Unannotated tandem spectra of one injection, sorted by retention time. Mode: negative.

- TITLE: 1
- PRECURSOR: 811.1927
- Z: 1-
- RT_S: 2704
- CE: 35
m/z (Th) & INTENSITY % \\
767.1648 & 100 \\

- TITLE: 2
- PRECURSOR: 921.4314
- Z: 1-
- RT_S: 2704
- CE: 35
m/z (Th) & INTENSITY % \\
411.3391 & 13 \\
431.4851 & 27 \\
507.4283 & 20 \\
565.1483 & 17 \\
583.3515 & 18 \\
602.5950 & 36 \\
621.6699 & 25 \\
694.9017 & 18 \\
744.3223 & 26 \\
759.5654 & 61 \\
859.4542 & 33 \\
873.4406 & 27 \\
877.4048 & 25 \\
903.2563 & 100 \\

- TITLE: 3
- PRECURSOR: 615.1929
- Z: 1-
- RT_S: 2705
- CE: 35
m/z (Th) & INTENSITY % \\
285.1223 & 4 \\
373.2366 & 11 \\
399.1966 & 26 \\
417.1699 & 11 \\
541.2548 & 100 \\
553.1905 & 52 \\
571.2047 & 43 \\
597.0297 & 14 \\

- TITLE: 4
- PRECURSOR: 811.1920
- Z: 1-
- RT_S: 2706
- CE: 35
m/z (Th) & INTENSITY % \\
767.1832 & 100 \\

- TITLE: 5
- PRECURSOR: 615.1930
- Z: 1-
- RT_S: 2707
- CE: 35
m/z (Th) & INTENSITY % \\
285.1870 & 4 \\
373.2675 & 11 \\
399.1757 & 26 \\
417.2190 & 13 \\
541.1965 & 100 \\
553.3151 & 57 \\
571.1795 & 48 \\
597.2474 & 13 \\

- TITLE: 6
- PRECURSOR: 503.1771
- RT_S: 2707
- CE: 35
m/z (Th) & INTENSITY % \\
161.0580 & 8 \\
209.1578 & 3 \\
371.2519 & 100 \\
457.2238 & 13 \\

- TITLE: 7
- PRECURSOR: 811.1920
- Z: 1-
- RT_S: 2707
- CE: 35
m/z (Th) & INTENSITY % \\
635.3338 & 5 \\
767.1240 & 8 \\
768.2997 & 100 \\

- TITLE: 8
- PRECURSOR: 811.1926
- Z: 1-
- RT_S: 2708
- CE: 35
m/z (Th) & INTENSITY % \\
767.1414 & 100 \\

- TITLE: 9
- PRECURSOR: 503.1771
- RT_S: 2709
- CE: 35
m/z (Th) & INTENSITY % \\
161.0572 & 8 \\
371.2369 & 100 \\
457.2478 & 20 \\

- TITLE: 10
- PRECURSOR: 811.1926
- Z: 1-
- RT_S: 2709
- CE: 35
m/z (Th) & INTENSITY % \\
635.4509 & 4 \\
636.5316 & 3 \\
767.5409 & 7 \\
768.3279 & 100 \\

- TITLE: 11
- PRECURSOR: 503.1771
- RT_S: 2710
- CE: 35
m/z (Th) & INTENSITY % \\
161.0520 & 8 \\
371.2271 & 100 \\
457.2341 & 27 \\

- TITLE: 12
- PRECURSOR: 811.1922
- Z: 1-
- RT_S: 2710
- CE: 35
m/z (Th) & INTENSITY % \\
635.2402 & 3 \\
767.1855 & 6 \\
768.2095 & 100 \\

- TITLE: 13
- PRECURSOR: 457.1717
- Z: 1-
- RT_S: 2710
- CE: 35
m/z (Th) & INTENSITY % \\
148.9388 & 5 \\
190.9886 & 6 \\
233.0881 & 27 \\
293.1505 & 100 \\

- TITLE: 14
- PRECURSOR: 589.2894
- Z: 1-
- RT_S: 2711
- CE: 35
m/z (Th) & INTENSITY % \\
555.2944 & 7 \\
571.2901 & 100 \\

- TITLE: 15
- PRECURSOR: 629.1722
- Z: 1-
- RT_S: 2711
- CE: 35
m/z (Th) & INTENSITY % \\
389.1548 & 19 \\
411.1028 & 31 \\
417.1849 & 63 \\
453.3676 & 62 \\
508.4677 & 25 \\
523.0966 & 37 \\
531.2636 & 18 \\
563.4253 & 15 \\
567.3782 & 35 \\
569.3016 & 22 \\
571.2819 & 24 \\
585.2972 & 78 \\
597.1371 & 17 \\
611.3048 & 100 \\

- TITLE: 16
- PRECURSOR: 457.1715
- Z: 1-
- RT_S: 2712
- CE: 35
m/z (Th) & INTENSITY % \\
148.9565 & 4 \\
191.1461 & 5 \\
233.1561 & 25 \\
293.1754 & 100 \\
413.1572 & 4 \\

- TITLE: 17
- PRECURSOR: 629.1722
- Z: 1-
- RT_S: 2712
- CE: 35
m/z (Th) & INTENSITY % \\
337.2346 & 31 \\
393.3179 & 39 \\
399.1179 & 40 \\
447.2659 & 29 \\
466.3856 & 34 \\
508.3558 & 30 \\
509.1169 & 53 \\
557.0827 & 26 \\
569.5555 & 47 \\
582.7879 & 27 \\
585.3887 & 49 \\
599.1887 & 42 \\
606.8449 & 24 \\
611.1068 & 100 \\

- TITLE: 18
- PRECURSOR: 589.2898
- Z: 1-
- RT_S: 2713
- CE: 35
m/z (Th) & INTENSITY % \\
555.2896 & 7 \\
571.3093 & 100 \\

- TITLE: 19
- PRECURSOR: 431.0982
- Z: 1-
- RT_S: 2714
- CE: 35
m/z (Th) & INTENSITY % \\
269.0549 & 100 \\
311.1314 & 3 \\

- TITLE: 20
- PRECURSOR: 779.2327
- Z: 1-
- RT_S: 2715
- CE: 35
m/z (Th) & INTENSITY % \\
330.1055 & 4 \\
735.1743 & 100 \\

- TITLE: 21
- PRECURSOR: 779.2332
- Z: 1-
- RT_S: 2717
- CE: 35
m/z (Th) & INTENSITY % \\
330.1620 & 3 \\
735.1788 & 100 \\

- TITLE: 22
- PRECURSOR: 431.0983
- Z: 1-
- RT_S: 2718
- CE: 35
m/z (Th) & INTENSITY % \\
269.0685 & 100 \\

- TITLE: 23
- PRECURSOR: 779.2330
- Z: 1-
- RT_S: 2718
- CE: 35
m/z (Th) & INTENSITY % \\
735.1584 & 100 \\

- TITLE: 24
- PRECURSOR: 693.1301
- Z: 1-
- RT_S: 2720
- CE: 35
m/z (Th) & INTENSITY % \\
633.2665 & 6 \\
643.3366 & 5 \\
649.1454 & 100 \\
661.1330 & 7 \\
675.2368 & 11 \\

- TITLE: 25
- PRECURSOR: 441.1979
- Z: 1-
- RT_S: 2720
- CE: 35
m/z (Th) & INTENSITY % \\
395.1784 & 100 \\

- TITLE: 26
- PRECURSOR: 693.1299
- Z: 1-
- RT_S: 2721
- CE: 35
m/z (Th) & INTENSITY % \\
633.3498 & 3 \\
649.1174 & 100 \\
661.2933 & 6 \\
675.2985 & 6 \\

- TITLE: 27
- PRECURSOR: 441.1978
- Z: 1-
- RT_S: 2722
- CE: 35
m/z (Th) & INTENSITY % \\
395.2273 & 100 \\

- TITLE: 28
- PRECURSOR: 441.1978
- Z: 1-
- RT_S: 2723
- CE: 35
m/z (Th) & INTENSITY % \\
395.2294 & 100 \\

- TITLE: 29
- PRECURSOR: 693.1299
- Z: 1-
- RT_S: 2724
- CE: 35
m/z (Th) & INTENSITY % \\
517.2928 & 11 \\
518.2155 & 6 \\
599.3719 & 7 \\
601.2332 & 21 \\
615.1645 & 16 \\
616.2457 & 6 \\
633.2297 & 59 \\
634.2899 & 7 \\
643.2384 & 29 \\
650.1116 & 33 \\
661.1940 & 60 \\
662.2922 & 10 \\
675.2670 & 100 \\
676.3340 & 25 \\

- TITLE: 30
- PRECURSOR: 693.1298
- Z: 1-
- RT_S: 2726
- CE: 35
m/z (Th) & INTENSITY % \\
517.3201 & 21 \\
573.3750 & 5 \\
601.3587 & 12 \\
615.7440 & 9 \\
617.2238 & 5 \\
633.2166 & 54 \\
634.2880 & 7 \\
643.2442 & 29 \\
649.3679 & 12 \\
650.3102 & 21 \\
661.2404 & 71 \\
662.2823 & 6 \\
675.2217 & 100 \\
676.2213 & 22 \\

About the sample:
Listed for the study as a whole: Petroselinum crispum, blank sample
Instrument: LTQ-FT (Thermo Fisher Scientific)
Sample: treatment: greenhouse grown; cultivar: Paramount; organism: Petroselinum crispum
Project: LC-MS analysis of parsley
